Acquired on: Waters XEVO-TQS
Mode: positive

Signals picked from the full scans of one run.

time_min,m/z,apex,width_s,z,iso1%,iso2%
7.24,178.257,8.2e6,31,-,-,-
7.24,167.243,8.2e6,42,-,-,-
7.24,178.001,7.9e6,33,-,-,-
7.24,119.020,7.7e6,45,-,-,-
7.24,110.631,5.9e6,27,-,-,-
7.27,118.956,6.3e6,62,-,-,-
7.29,177.809,7.4e6,31,-,-,-
7.30,119.084,7.3e6,54,-,-,-
7.30,177.745,7.2e6,28,-,-,-
7.30,167.051,7.1e6,57,-,-,-
7.30,276.681,6.1e6,12,-,-,-
7.32,119.148,8.4e6,26,-,-,-
7.34,167.435,6.1e6,33,-,-,-
7.35,166.923,9.4e6,21,-,-,-
7.35,166.730,7.4e6,33,-,-,-
7.35,90.969,5.8e6,42,-,-,-
7.37,166.987,8.3e6,37,-,-,-
7.37,166.794,8.1e6,42,-,-,-
7.44,175.248,6.7e6,83,-,-,-
7.47,124.976,1.3e7,60,-,-,-
7.55,125.168,1.5e7,66,-,-,-
7.55,58.499,1.2e7,6,-,-,-
7.55,119.212,5.8e6,56,-,-,-
7.57,181.331,5.9e6,39,-,-,-
7.59,124.848,1.2e7,97,-,-,-
7.60,446.296,6.0e6,19,-,-,-
7.62,125.360,1.1e7,49,-,-,-
7.62,181.139,6.2e6,41,-,-,-
7.62,445.976,6.1e6,14,-,-,-
7.62,181.203,6.1e6,34,-,-,-
7.64,124.912,1.4e7,56,-,-,-
7.64,124.656,9.1e6,59,-,-,-
7.64,267.652,6.1e6,50,-,-,-
7.65,446.232,7.1e6,15,-,-,-
7.65,181.267,6.1e6,40,-,-,-
7.65,446.168,5.8e6,13,-,-,-
7.67,125.040,1.3e7,126,-,-,-
7.67,181.011,6.1e6,36,-,-,-
7.69,125.232,1.4e7,60,-,-,-
7.69,125.104,1.4e7,65,-,-,-
7.69,124.720,9.8e6,64,-,-,-
7.69,445.912,6.4e6,13,-,-,-
7.70,578.380,7.0e6,22,-,-,-
7.70,446.424,6.6e6,20,-,-,-
7.70,578.188,6.1e6,29,-,-,-
7.77,124.592,6.5e6,58,-,-,-
7.79,124.784,1.3e7,46,-,-,-
7.79,557.252,6.7e6,23,-,-,-
7.80,512.371,5.9e6,22,-,-,-
7.94,125.424,9.8e6,63,-,-,-
7.99,125.296,1.3e7,63,-,-,-
8.00,97.118,6.1e6,86,-,-,-
8.34,679.087,6.8e6,17,-,-,-
8.34,679.151,6.5e6,17,-,-,-
8.35,679.215,7.4e6,21,-,-,-
8.35,678.895,6.4e6,15,-,-,-
8.35,679.535,6.1e6,19,-,-,-
8.39,384.957,6.1e6,52,-,-,-
8.40,679.279,7.8e6,18,-,-,-
8.40,679.023,7.3e6,18,-,-,-
8.42,679.407,7.4e6,19,-,-,-
8.44,110.567,1.4e7,63,-,-,-
8.44,679.471,6.9e6,16,-,-,-
8.45,110.887,3.1e7,81,-,-,-
8.45,110.695,2.2e7,80,-,-,-
8.45,679.343,8.5e6,22,-,-,-
8.45,111.527,8.2e6,26,-,-,-
8.47,96.989,6.4e6,73,-,-,-
8.49,678.959,6.9e6,16,-,-,-
8.51,111.079,3.3e7,87,-,-,-
8.51,110.951,3.3e7,83,-,-,-
8.51,110.759,2.6e7,84,-,-,-
8.54,385.021,7.4e6,67,-,-,-
8.57,58.499,5.9e6,7,-,-,-
8.57,124.592,5.9e6,4,-,-,-
8.59,706.680,6.0e6,15,-,-,-
8.61,703.863,6.7e6,46,-,-,-
8.62,110.631,2.0e7,77,-,-,-
8.62,111.463,1.4e7,71,-,-,-
8.62,118.508,5.9e6,20,-,-,-
8.66,218.857,7.1e6,8,-,-,-
8.67,70.219,9.1e6,104,-,-,-
8.67,306.072,8.5e6,41,-,-,-
8.67,385.213,6.6e6,44,-,-,-
8.67,305.880,6.1e6,16,-,-,-
8.69,111.335,2.8e7,85,-,-,-
8.69,632.287,6.4e6,47,-,-,-
8.69,635.168,6.0e6,8,-,-,-
8.71,218.985,7.1e6,87,-,-,-
8.71,635.104,6.0e6,8,-,-,-
8.72,306.264,6.7e6,21,-,-,-
8.74,68.938,8.0e6,17,-,-,-
8.74,306.008,7.3e6,28,-,-,-
8.74,305.752,7.0e6,15,-,-,-
8.74,139.385,6.7e6,21,-,-,-
8.74,81.107,6.6e6,17,-,-,-
8.74,147.006,5.9e6,18,-,-,-
8.76,153.346,8.6e6,71,-,-,-
8.76,214.759,7.8e6,46,-,-,-
8.76,635.296,6.9e6,17,-,-,-
8.76,121.005,6.3e6,11,-,-,-
8.76,503.279,6.3e6,17,-,-,-
8.76,174.031,6.2e6,22,-,-,-
8.76,70.795,6.2e6,11,-,-,-
8.76,218.921,6.1e6,10,-,-,-
8.77,317.213,1.1e7,78,-,-,-
8.77,69.899,1.0e7,93,-,-,-
8.77,152.834,8.7e6,60,-,-,-
8.77,178.834,7.3e6,50,-,-,-
8.77,175.248,7.0e6,9,-,-,-
8.77,316.765,7.0e6,66,-,-,-
8.77,82.644,6.6e6,70,-,-,-
8.77,214.823,6.6e6,10,-,-,-
8.77,96.925,6.1e6,18,-,-,-
8.79,316.829,7.9e6,63,-,-,-
8.79,317.534,6.7e6,32,-,-,-
8.79,276.681,6.4e6,37,-,-,-
8.81,317.277,1.2e7,78,-,-,-
8.81,316.957,9.6e6,57,-,-,-
8.81,317.405,9.3e6,59,-,-,-
8.81,174.735,8.6e6,15,-,-,-
8.81,586.127,5.8e6,9,-,-,-
8.82,215.207,6.1e6,29,-,-,-
8.82,145.021,6.0e6,6,-,-,-
8.84,70.155,1.1e7,81,-,-,-
8.84,317.149,9.3e6,71,-,-,-
8.84,69.642,9.1e6,56,-,-,-
8.84,178.962,8.2e6,44,-,-,-
8.84,572.746,8.0e6,45,-,-,-
8.84,70.859,7.4e6,19,-,-,-
8.84,613.336,5.8e6,15,-,-,-
8.86,317.341,1.0e7,62,-,-,-
8.86,82.772,9.8e6,48,-,-,-
8.86,317.469,9.1e6,55,-,-,-
8.86,152.578,8.2e6,15,-,-,-
8.86,181.651,8.0e6,37,-,-,-
8.86,69.578,7.7e6,23,-,-,-
8.86,70.923,7.7e6,17,-,-,-
8.86,278.602,7.5e6,64,-,-,-
8.86,68.746,7.4e6,28,-,-,-
8.86,81.042,7.1e6,15,-,-,-
8.86,306.200,6.4e6,47,-,-,-
8.87,69.771,1.0e7,73,-,-,-
8.87,317.021,9.3e6,85,-,-,-
8.87,121.070,7.2e6,20,-,-,-
8.89,174.863,9.4e6,10,-,-,-
8.89,56.129,6.9e6,18,-,-,-
8.89,174.799,6.8e6,25,-,-,-
8.89,173.903,6.4e6,17,-,-,-
8.89,174.671,5.9e6,19,-,-,-
8.91,69.963,1.0e7,60,-,-,-
8.91,571.977,8.0e6,88,-,-,-
8.91,179.346,7.1e6,35,-,-,-
8.91,69.130,6.9e6,51,-,-,-
8.92,112.360,8.7e6,83,-,-,-
8.92,69.002,7.8e6,48,-,-,-
8.92,81.171,7.6e6,27,-,-,-
8.92,71.180,7.3e6,22,-,-,-
8.92,133.173,6.0e6,4,-,-,-
8.92,632.351,5.9e6,22,-,-,-
8.94,111.527,8.3e6,13,-,-,-
8.94,316.893,8.3e6,73,-,-,-
8.94,706.488,7.0e6,26,-,-,-
8.94,70.731,6.5e6,15,-,-,-
8.94,71.116,5.9e6,14,-,-,-
8.96,70.283,8.7e6,92,-,-,-
8.96,152.642,8.3e6,40,-,-,-
8.96,215.143,7.8e6,42,-,-,-
8.96,69.194,7.6e6,30,-,-,-
8.96,215.015,6.7e6,30,-,-,-
8.96,218.793,6.4e6,8,-,-,-
8.97,139.642,8.4e6,33,-,-,-
8.97,703.863,7.5e6,12,-,-,-
8.97,215.335,7.0e6,29,-,-,-
8.97,215.207,6.8e6,30,-,-,-
8.97,146.878,6.6e6,31,-,-,-
8.97,96.861,6.4e6,7,-,-,-
8.97,306.008,6.3e6,6,-,-,-
8.97,179.410,6.3e6,13,-,-,-
8.99,111.591,8.2e6,43,-,-,-
8.99,174.095,6.9e6,12,-,-,-
8.99,215.079,6.6e6,30,-,-,-
8.99,82.644,6.3e6,16,-,-,-
9.01,148.607,8.7e6,31,-,-,-
9.01,205.538,7.4e6,25,-,-,-
9.01,80.978,7.3e6,53,-,-,-
9.01,586.319,7.0e6,45,-,-,-
9.01,277.641,6.9e6,23,-,-,-
9.01,174.223,6.3e6,6,-,-,-
9.02,214.951,6.9e6,27,-,-,-
9.02,632.415,6.4e6,11,-,-,-
9.04,276.681,8.0e6,12,-,-,-
9.04,146.942,7.9e6,18,-,-,-
9.04,147.198,7.0e6,14,-,-,-
9.04,206.114,6.3e6,7,-,-,-
9.04,284.301,6.2e6,8,-,-,-
9.04,121.005,6.2e6,7,-,-,-
9.04,121.198,5.9e6,14,-,-,-
9.06,139.513,7.1e6,11,-,-,-
9.06,80.850,7.0e6,28,-,-,-
